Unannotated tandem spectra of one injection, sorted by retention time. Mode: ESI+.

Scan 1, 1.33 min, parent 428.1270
[138.016, 7%];[149.072, 10%];[150.074, 100%];[253.982, 7%];[328.973, 43%];[344.977, 10%];[345.979, 19%];[346.971, 15%];[346.987, 18%];[347.987, 9%];[370.001, 28%];[385.993, 15%];[387.000, 11%];[388.010, 13%]

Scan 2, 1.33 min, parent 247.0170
[114.974, 25%];[160.987, 31%];[165.962, 31%];[166.940, 22%];[172.989, 32%];[175.004, 33%];[188.073, 24%];[193.983, 22%];[200.986, 25%];[201.141, 25%];[207.970, 47%];[219.068, 55%];[228.020, 100%];[229.027, 40%]

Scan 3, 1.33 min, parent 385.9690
[139.982, 18%];[153.989, 10%];[180.996, 11%];[199.998, 100%];[201.001, 9%];[229.991, 15%];[243.990, 43%];[244.003, 20%];[280.219, 9%];[281.020, 12%];[292.985, 14%];[297.084, 10%];[348.964, 12%];[354.176, 13%]

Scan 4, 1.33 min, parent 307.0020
[136.062, 89%];[180.043, 15%];[191.034, 8%];[207.025, 20%];[218.064, 10%];[236.067, 32%];[246.052, 16%];[262.072, 14%];[264.063, 100%];[265.069, 9%];[274.048, 19%];[275.056, 13%];[292.059, 63%];[292.085, 8%]

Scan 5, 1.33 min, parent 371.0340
[151.081, 6%];[154.018, 13%];[169.989, 7%];[200.002, 24%];[228.019, 100%];[241.013, 12%];[242.970, 9%];[266.997, 17%];[284.980, 7%];[294.927, 9%];[339.007, 7%];[355.073, 23%];[356.063, 11%];[365.089, 10%]

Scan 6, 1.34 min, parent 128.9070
[112.040, 100%];[113.044, 4%]

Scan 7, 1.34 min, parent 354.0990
[163.040, 8%];[180.088, 13%];[194.078, 9%];[200.002, 16%];[205.014, 6%];[222.099, 100%];[223.100, 16%];[240.031, 11%];[246.017, 6%];[272.884, 7%];[297.033, 6%];[310.036, 11%];[313.003, 6%];[316.973, 8%]

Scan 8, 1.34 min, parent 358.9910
[157.989, 34%];[184.008, 46%];[198.015, 28%];[200.001, 100%];[216.000, 31%];[218.001, 31%];[221.932, 35%];[230.879, 46%];[258.010, 33%];[270.048, 34%];[273.999, 35%];[318.004, 29%];[321.019, 32%];[325.984, 29%]

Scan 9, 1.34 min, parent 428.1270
[149.074, 19%];[150.074, 100%];[151.076, 17%];[262.945, 10%];[285.108, 27%];[289.982, 14%];[317.981, 20%];[326.978, 13%];[328.967, 24%];[328.986, 12%];[345.978, 30%];[346.971, 11%];[346.989, 23%];[369.993, 20%]

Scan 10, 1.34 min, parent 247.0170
[142.981, 36%];[154.020, 26%];[160.992, 21%];[164.961, 16%];[166.975, 22%];[188.065, 25%];[188.911, 18%];[204.067, 21%];[205.018, 24%];[207.000, 16%];[228.017, 100%];[228.999, 15%];[229.018, 18%];[231.029, 39%]

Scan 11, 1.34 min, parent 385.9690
[68.051, 8%];[81.033, 9%];[169.986, 7%];[199.005, 7%];[200.000, 100%];[204.981, 11%];[243.991, 56%];[244.989, 12%];[269.931, 7%];[300.044, 8%];[305.979, 8%];[347.004, 7%];[367.069, 11%];[368.240, 12%]

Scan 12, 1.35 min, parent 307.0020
[136.061, 100%];[152.046, 11%];[180.040, 19%];[190.055, 8%];[191.038, 7%];[207.030, 18%];[236.066, 25%];[246.054, 11%];[262.070, 12%];[264.063, 77%];[274.044, 16%];[274.067, 8%];[275.052, 11%];[292.056, 56%]

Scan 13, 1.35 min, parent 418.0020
[166.113, 20%];[275.023, 23%];[277.027, 23%];[281.964, 19%];[305.024, 39%];[321.025, 23%];[335.023, 100%];[335.037, 31%];[337.170, 20%];[337.184, 22%];[377.001, 35%];[377.026, 23%];[378.016, 20%];[379.015, 36%]

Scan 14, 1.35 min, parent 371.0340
[151.985, 8%];[160.990, 6%];[191.041, 7%];[200.000, 9%];[214.974, 6%];[228.019, 100%];[229.026, 12%];[267.001, 8%];[283.041, 7%];[324.056, 8%];[329.153, 5%];[330.973, 9%];[332.145, 9%];[355.067, 13%]

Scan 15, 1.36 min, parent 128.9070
[103.060, 3%];[110.039, 3%];[112.040, 100%];[113.041, 3%];[114.039, 3%]

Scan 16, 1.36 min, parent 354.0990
[180.086, 37%];[184.003, 17%];[193.068, 24%];[200.000, 27%];[222.098, 100%];[223.101, 22%];[224.097, 16%];[238.958, 16%];[312.117, 15%];[314.006, 22%];[317.024, 16%];[321.017, 19%];[337.095, 22%];[350.858, 16%]

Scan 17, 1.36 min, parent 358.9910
[169.013, 61%];[200.001, 97%];[202.998, 76%];[233.986, 64%];[243.114, 44%];[243.994, 67%];[276.058, 40%];[277.977, 48%];[302.887, 45%];[314.036, 58%];[317.010, 41%];[321.017, 96%];[321.040, 63%];[340.242, 100%]

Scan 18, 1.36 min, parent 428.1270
[149.070, 11%];[150.075, 100%];[153.069, 9%];[200.001, 20%];[240.031, 10%];[255.033, 9%];[285.096, 28%];[309.044, 12%];[328.974, 55%];[345.971, 19%];[345.995, 13%];[346.978, 24%];[347.985, 23%];[387.005, 10%]

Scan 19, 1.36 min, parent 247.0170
[113.958, 33%];[142.976, 36%];[155.006, 27%];[165.969, 42%];[184.013, 27%];[185.990, 84%];[189.040, 30%];[205.990, 36%];[206.991, 40%];[208.003, 46%];[212.972, 42%];[223.992, 28%];[228.017, 100%];[229.115, 28%]

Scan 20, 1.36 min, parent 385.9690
[169.992, 12%];[198.002, 12%];[200.000, 100%];[201.000, 7%];[222.885, 6%];[243.991, 93%];[264.981, 18%];[270.025, 6%];[299.014, 10%];[302.956, 8%];[304.930, 7%];[321.017, 6%];[345.037, 8%];[349.015, 8%]

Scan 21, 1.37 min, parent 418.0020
[248.089, 27%];[293.017, 37%];[305.021, 35%];[326.078, 37%];[335.024, 76%];[337.170, 21%];[340.407, 22%];[361.006, 37%];[361.022, 22%];[376.004, 21%];[377.339, 26%];[378.016, 24%];[379.014, 100%];[380.012, 34%]

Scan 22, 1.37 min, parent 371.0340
[154.025, 5%];[171.020, 5%];[220.077, 9%];[220.971, 6%];[223.002, 5%];[228.018, 100%];[229.020, 8%];[241.029, 7%];[266.997, 16%];[328.077, 5%];[330.992, 10%];[332.010, 6%];[355.067, 12%];[357.057, 6%]

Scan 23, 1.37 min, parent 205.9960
[126.947, 6%];[135.044, 7%];[137.065, 5%];[163.036, 5%];[165.014, 3%];[188.038, 4%];[191.034, 100%]

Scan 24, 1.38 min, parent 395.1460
[109.034, 28%];[112.995, 31%];[184.010, 42%];[191.025, 30%];[201.000, 27%];[203.996, 38%];[284.949, 30%];[291.977, 50%];[315.161, 27%];[321.019, 50%];[333.018, 47%];[353.179, 50%];[355.034, 50%];[377.171, 100%]

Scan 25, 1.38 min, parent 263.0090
[151.920, 70%];[179.973, 96%];[181.048, 56%];[190.060, 100%];[200.001, 56%];[207.034, 98%];[208.033, 67%];[218.062, 61%];[222.983, 88%];[226.007, 53%];[234.074, 80%];[235.058, 72%];[236.065, 83%];[236.109, 56%]

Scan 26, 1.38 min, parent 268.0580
[128.072, 4%];[136.063, 38%];[141.997, 6%];[153.996, 9%];[154.017, 7%];[182.009, 3%];[184.006, 100%];[185.009, 6%];[227.037, 5%];[227.995, 27%];[228.018, 52%];[229.011, 4%]

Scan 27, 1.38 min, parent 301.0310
[102.085, 61%];[122.014, 77%];[172.860, 78%];[172.972, 85%];[173.869, 100%];[219.965, 49%];[222.973, 48%];[224.888, 58%];[237.984, 49%];[261.002, 52%];[262.987, 53%];[266.989, 75%];[284.104, 56%];[285.105, 77%]

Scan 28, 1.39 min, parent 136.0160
[70.957, 5%];[81.073, 3%];[96.961, 100%];[97.971, 6%];[98.963, 10%];[108.045, 34%];[110.073, 9%];[114.974, 4%];[119.033, 22%];[121.027, 5%];[123.067, 3%];[128.945, 5%];[128.956, 5%];[134.067, 5%]

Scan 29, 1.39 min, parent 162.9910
[83.934, 38%];[120.082, 97%];[122.062, 37%];[124.956, 87%];[125.962, 48%];[136.046, 54%];[137.054, 56%];[137.069, 39%];[144.046, 72%];[145.041, 55%];[146.096, 47%];[149.018, 42%];[149.044, 58%];[149.078, 100%]

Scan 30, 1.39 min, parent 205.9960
[108.054, 3%];[126.952, 6%];[132.042, 5%];[135.041, 5%];[137.063, 6%];[147.043, 7%];[148.039, 4%];[162.079, 4%];[163.039, 5%];[167.975, 6%];[188.034, 7%];[190.053, 4%];[191.034, 100%];[192.036, 4%]

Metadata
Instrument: Xevo TQ MS
This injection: run type: pooled QC
Study: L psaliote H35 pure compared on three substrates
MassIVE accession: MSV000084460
